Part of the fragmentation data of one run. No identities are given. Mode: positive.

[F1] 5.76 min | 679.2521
++++ (above 50% of base peak): 365.1360 337.1029. +++ (20-50%): 366.1381. ++ (5-20%): 338.1058. + (below 5%): 297.2670 365.2179 249.1596 352.2050 442.3038 630.8969.

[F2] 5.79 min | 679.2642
++++ (above 50% of base peak): 365.1361. +++ (20-50%): 337.1035. ++ (5-20%): 366.1375 338.1113. + (below 5%): 367.1405 142.9496 223.0320 424.8197 274.9031 501.9206.

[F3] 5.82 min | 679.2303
++++ (above 50% of base peak): 365.1343 337.1042. +++ (20-50%): 366.1427. ++ (5-20%): 338.1088. + (below 5%): 337.0547 367.1397 313.9514 340.2207 221.1385 253.0132.

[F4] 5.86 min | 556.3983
++++ (above 50% of base peak): 242.2859. ++ (5-20%): 243.2880 164.9314 81.0704 337.1163 452.0191 245.1219 236.9319 323.8318 344.8954.

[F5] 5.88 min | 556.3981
++++ (above 50% of base peak): 242.2851. +++ (20-50%): 243.2871. ++ (5-20%): 337.1043 554.2021 267.0598 242.2242 284.1591 216.8801 494.1136 149.0605.

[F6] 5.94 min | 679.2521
++++ (above 50% of base peak): 365.1356 337.1049. ++ (5-20%): 366.1375 338.1100. + (below 5%): 508.4616.

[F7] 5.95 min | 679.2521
++++ (above 50% of base peak): 365.1380. +++ (20-50%): 337.1063 366.1411. ++ (5-20%): 338.1107. + (below 5%): 339.1165 365.0634 508.4739.

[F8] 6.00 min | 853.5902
++++ (above 50% of base peak): 853.5842. ++ (5-20%): 807.9861 447.7146 851.5634 491.1365 465.9725 523.9511 806.9736 233.0728 755.3018.

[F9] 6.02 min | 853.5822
++++ (above 50% of base peak): 853.5866. +++ (20-50%): 808.0043. ++ (5-20%): 555.4160 526.8299 497.0624 105.0483 337.1008 195.0961 349.1774 814.9872.

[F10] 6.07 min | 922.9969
++++ (above 50% of base peak): 789.9990 677.9739. +++ (20-50%): 321.9302 565.9619 247.9343. ++ (5-20%): 790.9982 454.9248 431.9475 299.9238 545.9520.

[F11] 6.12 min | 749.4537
++++ (above 50% of base peak): 749.4563. +++ (20-50%): 747.4846 746.9658. ++ (5-20%): 291.2339 355.2389 274.0577 337.1094 738.5096 279.1607 395.9795.

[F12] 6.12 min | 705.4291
++++ (above 50% of base peak): 365.1384. +++ (20-50%): 705.4263. ++ (5-20%): 702.9402 366.1399 694.4473 80.0571 121.0655 271.0347 316.9293 131.0726.

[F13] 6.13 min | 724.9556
++++ (above 50% of base peak): 724.9542. +++ (20-50%): 218.1189 166.0903 247.2100 268.1544 491.2559 87.0418 716.9506 221.1375 723.4532.

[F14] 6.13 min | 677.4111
++++ (above 50% of base peak): 365.1364 337.1058 677.4066. ++ (5-20%): 366.1421 338.1129. + (below 5%): 199.1221 480.0770 631.4102 632.4058 573.3298.

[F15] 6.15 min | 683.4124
++++ (above 50% of base peak): 683.4105 365.1323 338.1058 337.1036. +++ (20-50%): 366.1409 681.4307 680.9305. ++ (5-20%): 366.0975 243.1520 365.0978.

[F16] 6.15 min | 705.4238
++++ (above 50% of base peak): 365.1343. +++ (20-50%): 705.4272 366.1423 702.9464. ++ (5-20%): 703.4557 89.0616 694.9403 702.5431 366.1102 337.9807.

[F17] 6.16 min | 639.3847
++++ (above 50% of base peak): 639.3892. +++ (20-50%): 636.9147 637.4012. ++ (5-20%): 365.1316 133.0925 156.1033 247.1430 302.1418 375.1082 508.9375.

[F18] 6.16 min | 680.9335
++++ (above 50% of base peak): 365.1355. +++ (20-50%): 337.1044 366.1380. ++ (5-20%): 338.1084 677.4057 680.9333 678.4134. + (below 5%): 345.1401 508.3127 177.1143.

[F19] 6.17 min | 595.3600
++++ (above 50% of base peak): 595.3561. ++ (5-20%): 592.8773 593.3842 133.0909 105.0320 210.1214 494.9780 257.2088 188.1012 509.8109.

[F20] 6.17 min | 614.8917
++++ (above 50% of base peak): 337.1057 614.8899. ++ (5-20%): 338.1233 117.9929 284.2705 504.8125 336.1688 521.3264 168.1000 414.8764.

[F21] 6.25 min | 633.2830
++++ (above 50% of base peak): 337.1056. +++ (20-50%): 338.1035. ++ (5-20%): 629.6243 542.1910 528.8366 437.0764 247.1936 308.2951 330.0986 400.8524.

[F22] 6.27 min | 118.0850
++++ (above 50% of base peak): 118.0854. ++ (5-20%): 94.9405 76.9308.

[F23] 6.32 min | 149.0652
++++ (above 50% of base peak): 105.0322. +++ (20-50%): 106.0430. ++ (5-20%): 95.0460.

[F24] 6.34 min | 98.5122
++++ (above 50% of base peak): 98.5142. +++ (20-50%): 80.9721.

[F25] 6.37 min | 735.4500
++++ (above 50% of base peak): 735.4514. ++ (5-20%): 122.0580 539.2712 699.3636 520.2815 554.0089 618.9651 711.0263 518.6734 732.4625.

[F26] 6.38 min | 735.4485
++++ (above 50% of base peak): 735.4541. +++ (20-50%): 689.4396. ++ (5-20%): 732.5197 469.0630 631.4037 467.2292 525.1686 142.9468 349.2380 241.0630.

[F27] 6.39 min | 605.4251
++++ (above 50% of base peak): 605.4257. +++ (20-50%): 365.1311. ++ (5-20%): 337.1054 602.9135 602.2121 262.9216 234.0808 144.9489 545.9554 602.5932.

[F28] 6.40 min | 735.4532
++++ (above 50% of base peak): 735.4566. ++ (5-20%): 691.4510 266.0623 139.0259 577.1257 689.4301 516.6747 87.0425 575.3393 731.8395.

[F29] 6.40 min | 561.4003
++++ (above 50% of base peak): 561.4042. ++ (5-20%): 515.3204 213.9534 406.8834 552.3901 443.3338 196.9240 557.5114 416.9751 381.0134.

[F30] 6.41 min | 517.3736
++++ (above 50% of base peak): 517.3737. ++ (5-20%): 337.1062 495.7483 443.9922 308.8683 438.2179. + (below 5%): 434.0887 296.8746 434.0564 489.1990.

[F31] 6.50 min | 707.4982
++++ (above 50% of base peak): 707.4957 365.1410. +++ (20-50%): 366.1403. ++ (5-20%): 393.0745 500.7408 175.1464 99.0850 81.0705 622.9826 331.0819.

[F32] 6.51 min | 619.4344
++++ (above 50% of base peak): 619.4385. ++ (5-20%): 337.1065 347.0291 269.9303 257.0020 337.0760 497.4949 155.1074 195.0661 231.0603.

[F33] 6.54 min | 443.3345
++++ (above 50% of base peak): 443.3374. ++ (5-20%): 163.0742 137.1044 128.0793 297.1643 285.8999 120.9629 277.0440 398.8754 234.1934.

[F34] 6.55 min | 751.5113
++++ (above 50% of base peak): 751.5200. +++ (20-50%): 337.1023. ++ (5-20%): 154.9449 142.9482 229.1428 747.5647 492.6974 274.9462 575.1644 724.3156.

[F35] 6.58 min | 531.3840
++++ (above 50% of base peak): 531.3907. ++ (5-20%): 336.0095 435.0665 164.9260 406.7943 444.7924 529.7938 253.0742 189.0177 512.4279.

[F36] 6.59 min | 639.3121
++++ (above 50% of base peak): 337.1049 325.1954. +++ (20-50%): 326.2055. ++ (5-20%): 338.1142 337.0659 324.8419 482.9683 309.3106 335.3396 397.2446.

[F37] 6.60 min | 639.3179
++++ (above 50% of base peak): 337.1041 325.1955. +++ (20-50%): 326.2010 338.1045. ++ (5-20%): 257.2166 272.2691 549.2296 89.0605 285.2473 543.1770.

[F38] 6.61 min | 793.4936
++++ (above 50% of base peak): 793.4922. ++ (5-20%): 747.4917 284.8918 87.0465 337.0900 502.8624. + (below 5%): 88.0454 430.8030 164.8858 447.2443.

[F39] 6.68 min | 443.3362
++++ (above 50% of base peak): 443.3338. ++ (5-20%): 409.0328. + (below 5%): 312.8376 441.3099 417.8854 195.0938 231.9401 342.1488 389.1661 265.1394.

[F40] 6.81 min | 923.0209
++++ (above 50% of base peak): 923.0139 789.9922. +++ (20-50%): 677.9798. ++ (5-20%): 321.9293 565.9590 545.9589 563.9576 250.9117 678.9880 247.9384.

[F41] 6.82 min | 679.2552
++++ (above 50% of base peak): 365.1368. +++ (20-50%): 337.1069 366.1425. ++ (5-20%): 338.1058. + (below 5%): 337.0115 369.3590 631.4289 339.1179 677.4683 337.0518.

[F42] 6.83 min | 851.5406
++++ (above 50% of base peak): 808.0081 747.4819. +++ (20-50%): 848.6019 847.5893 223.1054 574.4730 142.0241 164.9293 224.8889 235.9596.

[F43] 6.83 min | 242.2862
++++ (above 50% of base peak): 242.2828. ++ (5-20%): 142.8802. + (below 5%): 164.0756 93.0696 238.0354 190.1666.

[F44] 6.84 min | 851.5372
++++ (above 50% of base peak): 851.5353. ++ (5-20%): 808.0048 805.5314 849.9828 398.7739 847.9503. + (below 5%): 806.5402 337.1029 326.8932 604.8361.

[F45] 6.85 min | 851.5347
++++ (above 50% of base peak): 851.5371. ++ (5-20%): 805.5298 808.0012. + (below 5%): 274.0757 807.5296 410.8042 373.0834 223.9893 551.0194 181.0085.

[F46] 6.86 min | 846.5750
++++ (above 50% of base peak): 87.0448 846.5822 805.5105 164.9294 437.2887 808.0369 386.1013. +++ (20-50%): 809.0069 393.8166 631.0228.

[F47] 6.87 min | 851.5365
++++ (above 50% of base peak): 851.5353. ++ (5-20%): 805.5403 808.0042 848.5862 204.1362 164.9316 807.9633 87.0487 102.0947 705.4362.

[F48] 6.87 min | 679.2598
++++ (above 50% of base peak): 365.1358 337.1068. +++ (20-50%): 366.1357. ++ (5-20%): 338.1042 367.1392. + (below 5%): 339.1134 367.2162 677.4166 262.9012 337.0714.

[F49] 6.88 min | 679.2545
++++ (above 50% of base peak): 365.1356. +++ (20-50%): 337.1079. ++ (5-20%): 366.1404 338.0991. + (below 5%): 365.0804 296.8596 164.9316 198.8291 488.7994 386.8157.

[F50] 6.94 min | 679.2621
++++ (above 50% of base peak): 365.1375. +++ (20-50%): 337.1055. ++ (5-20%): 366.1400 338.1004 677.4066. + (below 5%): 367.1422 365.0760 487.0982 243.1080 244.8624.

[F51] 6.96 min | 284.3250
++++ (above 50% of base peak): 157.0482 95.0793 174.0371 100.0746 216.9825. +++ (20-50%): 85.0286 211.1489 208.9760 99.1127 265.1458.

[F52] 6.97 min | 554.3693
++++ (above 50% of base peak): 554.3739. ++ (5-20%): 337.1042 551.6267 164.9296 338.0952 145.0138 215.1538 115.9542 460.0669 147.1195.

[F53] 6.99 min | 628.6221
++++ (above 50% of base peak): 321.3267. +++ (20-50%): 308.2969. ++ (5-20%): 626.4438 322.3299 337.1096 322.2890 287.9088 310.2222 310.2971 563.1003.

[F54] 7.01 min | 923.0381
++++ (above 50% of base peak): 789.9863 677.9731 565.9590 247.9299. +++ (20-50%): 321.9294 453.9452 245.9365. ++ (5-20%): 545.9686 563.9684 790.9902.

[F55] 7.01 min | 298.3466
++++ (above 50% of base peak): 298.3489. +++ (20-50%): 256.2592 257.2657. ++ (5-20%): 95.0858 250.9546 97.0999 292.9106 127.1448 197.1423 215.9330.

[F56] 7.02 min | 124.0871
++++ (above 50% of base peak): 124.0868. + (below 5%): 116.9703.

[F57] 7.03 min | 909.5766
++++ (above 50% of base peak): 909.5767. ++ (5-20%): 205.0593 864.5845 735.3828 886.9902 608.7556 386.8386 368.8661 495.1146 556.7489.

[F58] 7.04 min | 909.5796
++++ (above 50% of base peak): 909.5696. ++ (5-20%): 337.1038 863.5843 292.9231. + (below 5%): 807.5148 433.0305 836.5118 864.5317 261.0746 631.6505.

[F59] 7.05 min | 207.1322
++++ (above 50% of base peak): 165.1125. +++ (20-50%): 148.0866. ++ (5-20%): 83.0658 166.0911 106.0339 173.0795 150.0639.

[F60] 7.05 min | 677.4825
++++ (above 50% of base peak): 365.1363 337.1054. ++ (5-20%): 677.4861 366.1436 338.1074. + (below 5%): 365.0959 367.1345 262.9117 479.0780 204.1295.

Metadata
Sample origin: Homo sapiens
MS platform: maXis
Preparation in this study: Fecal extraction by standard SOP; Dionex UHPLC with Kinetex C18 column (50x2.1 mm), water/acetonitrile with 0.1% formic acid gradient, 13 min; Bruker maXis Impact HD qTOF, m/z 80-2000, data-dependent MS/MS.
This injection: material: feces
Project: Danone fermentation study
Accession: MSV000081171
